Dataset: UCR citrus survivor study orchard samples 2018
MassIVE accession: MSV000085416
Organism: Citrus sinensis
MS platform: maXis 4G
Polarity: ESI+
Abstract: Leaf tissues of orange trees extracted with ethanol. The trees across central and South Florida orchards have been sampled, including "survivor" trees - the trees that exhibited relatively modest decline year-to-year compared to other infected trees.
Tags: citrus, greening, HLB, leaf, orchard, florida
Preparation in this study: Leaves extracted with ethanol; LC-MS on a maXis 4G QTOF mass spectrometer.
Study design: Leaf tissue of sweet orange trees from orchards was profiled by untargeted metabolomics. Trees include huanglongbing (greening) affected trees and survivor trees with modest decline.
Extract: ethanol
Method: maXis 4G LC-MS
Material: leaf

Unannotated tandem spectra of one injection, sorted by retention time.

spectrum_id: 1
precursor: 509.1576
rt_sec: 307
MZ: [281.0808,251.0699,252.0685,299.0951,199.1465,282.0807,222.0593,283.0805,165.0886,259.2005,223.1206,322.1036,111.1140,290.1239,497.2886,315.1700,392.1772,185.1155,269.0408,336.0359,452.7380,330.1604,202.1703,239.1185,253.0827,259.0938,389.1488,449.1538,200.0502,380.1887,119.0866,247.0666,473.2983]
intensity: [100,58,11,10,8,8,8,7,7,5,5,5,5,5,5,5,5,5,5,5,5,4,4,4,4,4,4,4,4,4,4,4,4]

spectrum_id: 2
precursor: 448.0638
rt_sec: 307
MZ: [194.0087,281.0760,448.0626,195.0147,165.9763,196.0052,259.0948]
intensity: [100,26,18,9,9,8,4]

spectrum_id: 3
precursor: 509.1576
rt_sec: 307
MZ: [281.0771,251.0680,299.0908,282.0794,269.0790,252.0754,401.2788,333.2177,259.2090,185.1161,351.2548,333.0611,265.0826,451.7019,289.0141,426.1631,165.0907,180.0557,448.1139,466.1548,133.0602,197.0507,305.0825,343.1279,359.1219,374.6939,201.1671,219.1072,427.2047,507.2122]
intensity: [100,63,38,23,17,14,9,7,6,6,6,5,5,5,5,5,4,4,4,4,4,4,4,4,4,4,4,4,4,4]

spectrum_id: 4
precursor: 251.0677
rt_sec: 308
MZ: [251.0657,195.0664,201.0544,151.0758,194.0534,112.9855,185.1136,115.0537,190.9151,201.0905,225.0470,135.1188,107.0848,164.0860,189.0572,84.9579,103.0050,109.0622,217.0488,152.0758,211.1007,241.0568,185.0503,229.0877,149.0603,81.0669]
intensity: [100,10,10,10,9,9,9,9,9,9,9,9,8,8,8,8,8,8,8,8,8,7,7,7,6,4]

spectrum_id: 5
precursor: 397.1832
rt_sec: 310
MZ: [397.1830,395.1095,331.0470,378.2741,143.0878,222.0614,161.1299,169.0840,181.1315,187.1420,251.0598,279.0983,353.1958,247.1207,248.0578,389.6815,98.9692,281.0782,164.0757,272.0678,386.1111,185.1257,199.0260,323.0250,360.1646,120.0890,125.0965,166.9541,213.1611,263.0952,265.0483,348.0927,381.1712,97.0205,244.9722,271.1554]
intensity: [100,12,4,4,3,3,3,3,3,3,3,3,3,2,2,2,2,2,2,2,2,2,2,2,2,2,2,2,2,2,2,2,2,2,2,2]

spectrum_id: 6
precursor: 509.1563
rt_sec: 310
MZ: [281.0792,251.0673,282.0825,269.0766,252.0702,299.0829,287.0770,256.0582,153.0684,180.0365,267.0935,313.2241,195.0450,290.0746,134.0573,243.1073,221.9996,270.0887,490.3513,255.1128,93.0711,393.7037,410.0891,443.1433]
intensity: [100,39,19,12,9,6,6,6,6,5,5,5,5,5,5,5,5,5,5,4,4,4,4,4]

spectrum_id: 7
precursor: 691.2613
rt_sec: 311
MZ: [691.2601,645.2211,525.1805,646.2226,617.2209,499.1871,273.1850,515.1844,497.1867,512.1654,527.1971,526.1798,618.2147,641.2286,595.1746,569.1957,484.1509,587.2112,551.2023,499.1531,647.2192,495.2098,513.1781,539.1898,483.1675,471.1886,485.1866,663.2221,673.2450,523.1570,643.2277,599.2213,487.1512,367.0780,539.1648,558.2078]
intensity: [100,17,16,16,15,14,13,12,12,11,11,11,11,10,10,10,9,8,8,7,7,7,7,7,7,7,7,6,6,6,6,6,6,6,6,6]

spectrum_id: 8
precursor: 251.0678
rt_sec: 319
MZ: [251.0687,237.0916,194.0909,240.0736,203.0252,124.0808,238.1110,190.0573,226.9870,107.0859,201.0578,135.1051,195.1021,228.0912,183.1121,200.0631,218.0499,229.0965,159.0583,181.1276,215.1485,131.0490,189.1314,248.9762]
intensity: [100,1,1,1,1,1,1,1,1,1,1,1,1,1,1,1,1,1,1,1,1,1,1,1]

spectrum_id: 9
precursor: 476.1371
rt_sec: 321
MZ: [251.0679,229.0851,371.1032,269.0786,275.0749,252.0713,230.0899]
intensity: [100,41,23,14,9,9,6]

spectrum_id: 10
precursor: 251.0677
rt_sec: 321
MZ: [251.0684,236.0998,182.0420,199.1532,134.0590,196.0661,228.0845,230.0654,107.0739,131.0837,165.0913,195.0702,211.2518,77.0125,153.0648,216.1855,131.0036,209.0775,237.0874,229.0843,238.0825,135.0622,191.0644]
intensity: [100,1,1,1,1,1,1,1,1,1,1,1,1,1,1,1,1,1,1,1,1,1,1]

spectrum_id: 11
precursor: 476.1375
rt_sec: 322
MZ: [251.0681,229.0856,269.0769,371.1035,252.0728,230.0886]
intensity: [100,39,15,10,7,5]

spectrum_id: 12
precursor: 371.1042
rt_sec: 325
MZ: [371.1028,345.0602,343.0835,327.0483,266.0720,185.0571,229.0897,257.0684,358.1029,363.1193,248.0597,175.0392,187.0398,256.0346,213.0568,346.0854,358.3590,362.1740,275.0860,163.0755,331.0161,360.0860,369.2567,348.0242,304.0544,299.0515,315.0882,266.7670,282.0851,285.0444,369.1183,137.0987,157.0633,207.1047,314.9933,79.0560]
intensity: [100,93,60,50,41,31,30,29,29,28,25,24,21,19,19,18,18,18,18,17,17,15,15,15,14,14,14,13,13,13,13,12,12,12,12,12]

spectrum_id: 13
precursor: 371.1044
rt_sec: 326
MZ: [345.0587,327.0495,371.1090,362.1042,197.0053,346.0898,228.9890,342.0756,331.0608,343.0753,267.0842,341.0713,360.0909,349.0568,283.0567,220.1161,249.0726,317.0572,329.1021,303.0436,213.0552,313.0674,344.0858,265.0872,120.0431,147.0452,297.2484,153.0165,329.0083,330.0403,348.0183,299.0502,243.2051,286.0801,303.0309,365.1488]
intensity: [100,62,55,45,45,45,35,35,35,34,33,33,33,31,31,24,24,23,23,23,22,22,22,22,21,21,21,20,20,20,20,20,19,19,19,19]

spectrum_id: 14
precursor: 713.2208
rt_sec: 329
MZ: [455.1328,456.1340,425.0854,440.1031,457.1364,441.1128,426.0844]
intensity: [100,24,20,13,5,5,5]

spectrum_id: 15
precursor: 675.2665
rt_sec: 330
MZ: [675.2677,633.2556,634.2605,573.2274,472.1751,635.2552,574.2422,349.1424,601.2250,457.1580,444.1769,556.1956,474.1803,557.2015,473.1792,575.2325,497.1858,429.1557,545.2242,458.1880,529.2105,471.1669,485.1751,431.1725,499.1985,416.1792,457.1973,633.2014,629.2151,498.1797,458.1530,657.2590,430.1640,469.1782,630.2330,517.2016]
intensity: [100,55,26,19,14,14,14,13,11,10,10,10,9,8,8,8,7,7,7,6,6,6,5,5,5,5,5,5,5,5,5,5,5,5,4,4]

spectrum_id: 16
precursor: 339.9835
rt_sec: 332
MZ: [339.9852,214.0458,160.0377,313.0690,242.1150,328.0914,315.1075,161.0441,286.0732,219.1777,200.1086,153.0169,188.0654,181.0160,313.0231,323.0713,160.0113,165.0581,253.0854,300.0826,162.0533,163.0761,324.1250,109.0991,214.9309,211.1463,224.8936,189.0523,282.0940,324.0807,139.9853,187.0062,291.0601,132.0518,223.9735,167.1116]
intensity: [100,32,25,25,18,17,16,15,13,12,12,11,10,10,10,9,9,9,9,9,9,9,9,8,8,8,8,8,8,8,7,7,7,7,7,7]

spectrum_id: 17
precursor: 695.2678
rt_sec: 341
MZ: [323.1468,395.1106,324.1503,365.0621,396.1147,380.0858,441.1165]
intensity: [100,58,17,16,12,8,4]

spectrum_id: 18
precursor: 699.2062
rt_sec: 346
MZ: [441.1175,442.1201,411.0692,323.1461,443.1149,324.1479,426.0865]
intensity: [100,23,17,8,5,5,4]

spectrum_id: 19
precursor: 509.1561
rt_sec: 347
MZ: [281.0798,251.0697,282.0793,299.0933,269.0797,251.0358,154.0898,395.1186,300.1094,489.3328,165.0925,323.1470,284.0152,252.0705,507.3216,300.0878,155.0860,506.3350,255.0790,379.1209,127.0577,454.6725,213.0529,229.0898,447.1988]
intensity: [100,58,24,11,10,9,8,7,7,6,6,6,5,5,5,5,5,5,4,4,4,4,4,4,4]

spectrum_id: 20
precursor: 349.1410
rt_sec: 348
MZ: [349.1444,245.0826,270.1304,179.1398,203.0689,173.0301,175.0347,215.2745,164.0324,160.9970,244.2996,268.0997,347.2112,214.8885,275.1696,342.9801,156.0337,157.0117,246.0914,347.0881,191.0229,227.0673,202.0877,302.9125,241.1276,315.1049,107.0856,128.0412,166.0636,131.0033,149.1299,243.1359,255.1205,320.0504,149.0127,221.0456]
intensity: [100,14,10,9,9,7,7,7,7,6,6,6,6,5,5,5,5,5,5,5,5,5,5,5,5,5,5,5,5,4,4,4,4,4,4,4]

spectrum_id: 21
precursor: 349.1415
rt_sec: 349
MZ: [349.1433,245.0774,229.0902,227.0706,85.0638,81.0670,329.1435,246.0956,230.0910,336.0891,237.2909,246.0697,118.8699,261.1158,330.1499,339.0774,187.0774,323.0925,107.0870,163.1061,269.0310,337.0852,261.2153,239.1346,297.2158,321.1744,133.1018,325.0569,204.0308,195.1045,289.1472,218.1188,149.1328,260.0977,147.0453,189.0205]
intensity: [100,17,9,8,8,6,6,6,5,5,5,5,5,5,4,4,4,4,4,4,4,4,4,4,4,4,3,3,3,3,3,3,3,3,3,3]

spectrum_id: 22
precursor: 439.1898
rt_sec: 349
MZ: [439.1891,358.1642,358.6683,156.0364,277.1350,228.0572,237.0632,317.1739,359.1696,147.0297,131.0011,293.0582,335.2609,196.1114,158.9982,97.0292]
intensity: [100,55,15,12,11,9,6,4,3,3,3,3,3,2,2,2]

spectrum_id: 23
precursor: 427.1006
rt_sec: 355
MZ: [427.0958,330.0745,229.0878,425.2039,330.1500,265.1112,376.8239,234.1236,396.1119,181.0780,425.3364,341.1652,347.0661,130.0801,395.2383,185.1241,147.1120,172.0987,276.0417,150.0927,179.0998,254.1049,192.0239,201.0762,229.0327,238.1076,243.1056,345.1413,387.1802,394.1081,85.1054,133.0623,196.0751,323.9786,339.0264,269.0428]
intensity: [100,27,24,20,14,13,13,12,12,12,11,11,11,10,10,10,10,10,10,9,9,9,9,9,9,9,9,9,9,9,9,9,8,8,8,8]

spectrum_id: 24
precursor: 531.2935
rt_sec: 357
MZ: [531.2945,367.2450,259.0985,368.2474,369.2529,529.3447,187.0367,529.2773,417.1018,216.0873,464.1071,238.0883,260.1059,412.1429,283.0688,489.1643,389.1239,475.0223,387.2558,199.0711,487.2443,179.0798,438.2579,475.2931,243.0631,252.1467,229.0862,319.0551,204.9590,236.1030,395.0926,446.0364,140.0603,341.1561,462.0532,86.0968]
intensity: [100,25,7,6,4,3,3,2,2,2,2,2,2,2,2,1,1,1,1,1,1,1,1,1,1,1,1,1,1,1,1,1,1,1,1,1]

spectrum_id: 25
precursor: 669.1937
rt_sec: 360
MZ: [411.1053,412.1098,437.1928,427.0970,413.1096,425.1194,119.0856,281.0784,441.1150]
intensity: [100,24,7,7,7,7,5,5,4]

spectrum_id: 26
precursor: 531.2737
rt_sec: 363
MZ: [119.0850,259.0963,133.0638,531.2754,263.1258,120.0893,205.0506,189.0541,260.0989,217.0486,91.0548,408.1297,287.0770]
intensity: [100,51,11,11,10,10,7,6,6,4,4,4,4]

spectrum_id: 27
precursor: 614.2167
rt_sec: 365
MZ: [283.0207,356.1255,259.0980,365.1311,485.1786,335.2585,485.6777,119.0854,298.0979,486.1729,231.0627,240.0649,218.0509,203.0260,553.2000,375.0712,385.0531,159.0000,189.0541,352.0889,201.0980,284.0191,107.0841,298.9052,333.0581,355.1504,343.0497,357.1222,336.2681,209.0492,260.0963,196.0626,303.0918,335.2083,356.8254,418.1360]
intensity: [100,80,78,75,58,52,48,39,27,22,19,19,14,14,13,12,12,12,11,11,11,10,10,10,10,10,9,9,9,9,9,9,9,9,9,9]

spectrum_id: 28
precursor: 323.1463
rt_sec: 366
MZ: [323.1484,270.0759,281.0803,255.0537,227.0580,297.1115,242.0827]
intensity: [100,85,32,29,6,5,5]

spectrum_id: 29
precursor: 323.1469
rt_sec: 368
MZ: [323.1482,270.0766,281.0778,255.0520,282.0830,297.1104,321.2057,199.0619,241.0477,271.0799]
intensity: [100,65,23,11,5,5,4,3,3,3]

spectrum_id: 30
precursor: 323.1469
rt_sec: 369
MZ: [323.1470,281.0787,270.0760,241.0482,297.1072,255.0600,285.1090,239.0654,213.0558,183.0797,321.1685,167.0342,226.0943,271.0775,229.0520,143.0935,304.1077,152.0320,257.0057,273.1188,269.1307,317.1967,134.0356,217.0519,263.0718,282.0794,259.0992,294.0655,261.1049,220.1748,243.0992,269.9962,111.0399,158.0671,159.1161,199.1614]
intensity: [100,28,18,6,5,5,4,3,3,2,2,2,2,2,2,2,2,2,2,2,2,2,2,2,2,2,2,2,2,1,1,1,1,1,1,1]

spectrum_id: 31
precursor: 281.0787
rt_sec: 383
MZ: [281.0826,231.0263,208.1095,81.0732,254.1029,107.0836,149.0098,99.0451,97.0985,109.0945,243.1004,116.9481,264.0746,277.0332,189.0621,268.1325]
intensity: [100,11,10,8,7,6,6,6,6,6,6,5,5,5,4,2]

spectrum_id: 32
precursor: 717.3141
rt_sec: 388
MZ: [717.3165,497.1797,672.2803,673.2906,498.1841,671.2756,469.1520,484.1795,499.1895,699.2951,482.1610,483.1649,700.3005,471.1537,645.2507,542.1768,486.1728,501.1960,600.2601,674.2704,701.3171,628.2819,570.2118,487.1717,500.1900,470.1556,515.1892,485.1634,569.2045,572.2224,627.2753,457.1919,573.2254,643.2313,181.1263,440.1545]
intensity: [100,18,15,15,13,13,11,10,9,9,8,8,7,6,6,5,5,5,5,4,4,4,4,4,4,3,3,3,3,3,3,3,3,3,3,3]

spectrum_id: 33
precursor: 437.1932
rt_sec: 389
MZ: [437.1894,147.0442,253.2117,121.1024,236.2083,199.1712,235.2115,272.2255,145.0526,254.2198,85.0654,338.1226,76.0229,435.2433,119.0511,161.1303,239.0697,125.0177,177.0042,271.2229,173.0029,137.1311,161.0954,290.1862,97.0999,336.0630,349.1087,435.3109,133.1049,349.1840,357.0707,412.5020,179.1424,291.2106,371.0842,119.0864]
intensity: [100,46,35,16,14,13,11,11,10,9,9,8,8,8,7,7,7,7,7,7,6,6,6,6,6,6,6,6,6,6,6,6,5,5,5,5]

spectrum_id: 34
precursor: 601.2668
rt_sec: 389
MZ: [601.2697,375.2517,345.2393,376.2531,583.2565,341.0507,584.2479,581.1910,346.2420,282.1074,327.1635,377.2550,163.1573,183.0968,599.2076,244.8836,464.1338,503.3021,81.0310,337.2495,166.0687,585.2443,375.8610,539.2323,559.1935,516.1838,349.1588,361.2457,461.1664,507.2529,527.2666,597.7379,302.1968,376.0911,563.2153,201.1533]
intensity: [100,55,31,29,17,12,12,11,10,8,8,7,7,7,6,6,6,6,6,6,6,6,5,5,5,5,5,5,5,5,5,5,5,5,5,5]

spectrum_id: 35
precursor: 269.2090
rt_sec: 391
MZ: [269.2105,181.1223,163.0731,176.0467,242.1555,221.0809,189.0563,182.9941,115.9396,245.0784,189.1638,135.0783,81.0723,118.0278,107.0819,267.1114,105.0619,195.1040,136.0829,244.9983,139.0063,191.1082,215.0204,253.0521]
intensity: [100,12,7,5,5,5,5,4,4,4,4,3,3,3,3,3,3,3,3,3,2,2,2,2]

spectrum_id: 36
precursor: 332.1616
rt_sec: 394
MZ: [332.1636,264.1068,277.1154,296.2888,213.0515,265.0487,83.9742,187.0159,289.0850,297.2208,259.0945,298.1585,278.1236,167.0305,217.0495,260.1047,242.2000,299.1003,131.0483,183.0707,231.1067,252.2084,314.0416,329.0892,330.1633,309.0562,309.6643,185.0616,194.1360,201.0542,244.0786,271.1400,324.0218,197.1293,148.8983,321.0686]
intensity: [100,14,9,9,8,8,7,7,7,7,7,7,7,6,6,6,6,6,6,6,6,6,6,5,5,5,5,5,5,5,5,5,5,5,4,4]

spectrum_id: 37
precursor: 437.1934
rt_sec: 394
MZ: [437.1956,245.1232,368.0415,200.1701,112.0753,337.1478,435.1858,314.1235,340.1509,293.0908,131.0004,187.1499,174.9735,217.8480,189.0538,386.1656,255.2316,320.0924,392.0841,434.1802,153.0542,189.1564,273.0718,398.1004,347.2689,435.1052,159.0472,159.0835,284.2116,294.0244,297.1444,309.1494,379.1320,93.0696,121.1021,230.0577]
intensity: [100,12,9,8,8,8,8,8,7,7,7,7,7,6,6,6,6,6,6,6,6,6,6,6,6,6,6,6,6,6,6,6,6,5,5,5]

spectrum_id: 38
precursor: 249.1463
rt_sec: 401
MZ: [249.1484,86.1035,131.0039,85.0991,173.0780,108.0725,77.0385,81.0704,237.0602,143.0006,207.1056,89.0506,197.0288,181.0463,194.9264,125.0555,183.1279]
intensity: [100,17,13,12,9,8,7,7,6,6,6,6,6,5,5,4,3]

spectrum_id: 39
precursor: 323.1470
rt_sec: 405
MZ: [323.1483,281.0805,294.0751,282.0831,239.0713,271.0944,299.0898,292.0951,165.0678,199.0704,229.0541,297.1133,241.0802,304.1052,290.2406,240.1142,277.1843,136.1242,290.0984,264.1323,268.0491,291.1136,309.1006,267.0818,261.9384,227.0232,145.0157,151.0973,230.0820,277.2529,187.0340,223.1592,88.0356,95.0474,296.1406,300.0859]
intensity: [100,32,18,10,7,7,6,5,5,4,4,4,4,4,4,4,4,3,3,3,3,3,3,3,3,3,3,3,3,3,3,3,3,3,3,3]

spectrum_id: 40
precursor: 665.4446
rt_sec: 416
MZ: [665.4426,534.2943,277.1360,535.2943,534.8000,411.1049,158.9968,482.1714,477.2072,196.1129,293.0525,662.4825,317.1913,336.0374,621.2473,639.2950,191.0214,643.7955,663.3772,337.2812,382.1033,213.0468,279.1318,534.3916,319.1253,629.2838,466.1474,484.5490,209.1087,266.1051,286.1122,333.2018,372.0854,395.1851,428.1749,617.4211]
intensity: [100,9,5,3,3,2,1,1,1,1,1,1,1,1,1,1,1,1,1,1,1,1,1,1,1,1,1,1,1,1,1,1,1,1,1,1]
